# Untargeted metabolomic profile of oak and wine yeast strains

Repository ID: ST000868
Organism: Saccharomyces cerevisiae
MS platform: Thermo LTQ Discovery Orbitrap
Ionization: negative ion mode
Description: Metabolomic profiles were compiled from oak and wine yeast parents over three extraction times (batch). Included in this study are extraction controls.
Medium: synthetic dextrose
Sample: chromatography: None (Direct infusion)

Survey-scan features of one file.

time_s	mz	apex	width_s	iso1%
9	339.200	1.1e5	8	-
9	234.879	1.0e5	5	-
9	254.221	9.9e4	6	-
9	116.072	9.6e4	6	-
9	330.851	8.6e4	4	-
9	289.033	7.7e4	8	-
9	282.954	6.9e4	4	-
9	488.756	6.8e4	4	-
9	195.887	6.5e4	15	-
9	191.020	6.5e4	8	-
9	276.112	4.4e4	6	-
9	450.800	4.3e4	3	-
9	699.512	4.2e4	5	-
9	210.089	4.0e4	6	-
9	111.020	4.0e4	7	-
9	297.048	3.8e4	7	-
9	326.980	3.6e4	3	-
9	165.041	2.9e4	7	-
9	96.961	1.6e7	2	-
9	272.089	1.2e5	9	-
9	114.057	8.1e4	5	-
9	117.037	6.2e4	10	-
9	285.272	5.1e4	4	-
9	485.772	5.0e4	2	-
9	439.274	4.6e4	11	-
9	370.804	2.8e4	4	-
10	101.025	3.6e5	11	-
10	59.014	1.3e5	12	-
10	97.960	9.0e4	7	-
10	374.817	6.5e4	5	-
10	194.937	9.2e5	6	-
10	71.014	2.4e5	11	-
10	404.045	2.3e5	8	-
10	232.893	2.1e5	8	-
10	311.169	1.5e5	9	-
10	184.986	9.9e4	7	-
10	234.883	7.8e4	5	-
10	495.043	7.3e4	9	-
10	244.014	6.2e4	6	-
10	171.007	5.7e4	8	-
10	280.986	5.7e4	6	-
10	313.239	3.1e4	2	-
11	96.961	1.4e7	3	-
11	277.024	4.9e5	4	-
11	272.056	2.1e5	4	-
11	378.073	1.1e5	10	-
11	88.041	9.6e4	10	-
11	174.948	9.2e4	10	-
11	383.115	6.8e4	11	-
11	281.970	6.4e4	8	-
11	195.892	5.5e4	17	-
11	297.153	4.3e4	9	-
11	158.926	4.3e4	8	-
11	284.014	3.9e4	8	-
11	243.030	3.5e4	6	-
11	442.002	2.7e4	3	-
11	111.009	5.8e5	7	5
11	379.070	4.4e5	8	14
11	393.085	2.6e5	4	-
11	85.030	1.3e5	9	-
11	434.930	8.9e4	6	-
11	450.903	7.7e4	6	-
11	390.790	7.3e4	7	-
11	392.089	5.7e4	8	-
11	321.211	4.6e4	10	-
12	306.077	4.5e5	10	-
12	113.025	3.4e5	13	-
12	277.034	2.7e5	6	-
12	125.025	1.5e5	5	-
12	321.064	1.2e5	4	-
12	265.996	1.1e5	9	-
12	119.035	1.1e5	13	-
12	270.840	1.1e5	4	-
12	108.997	9.0e4	6	-
12	118.981	8.4e4	11	-
12	206.938	8.2e4	4	-
12	229.012	7.6e4	9	-
12	224.948	7.5e4	10	-
12	129.020	6.9e4	7	-
12	174.078	6.7e4	6	-
12	363.111	6.6e4	4	-
12	115.004	4.3e4	2	-
12	280.995	4.1e4	7	-
12	406.764	3.6e4	3	-
12	154.999	3.2e4	4	-
12	299.202	2.7e4	3	-
12	146.046	1.8e6	6	5
12	131.083	4.2e5	14	-
12	128.036	3.5e5	11	-
12	132.031	3.5e5	5	-
12	168.991	1.7e5	11	-
12	314.980	1.1e5	9	-
12	127.052	1.1e5	12	-
12	326.110	8.1e4	4	-
12	303.952	8.0e4	5	-
12	335.080	7.7e4	3	-
12	187.042	7.0e4	6	-
12	232.903	4.6e4	6	-
12	157.032	4.3e4	3	-
12	139.008	3.9e4	7	-
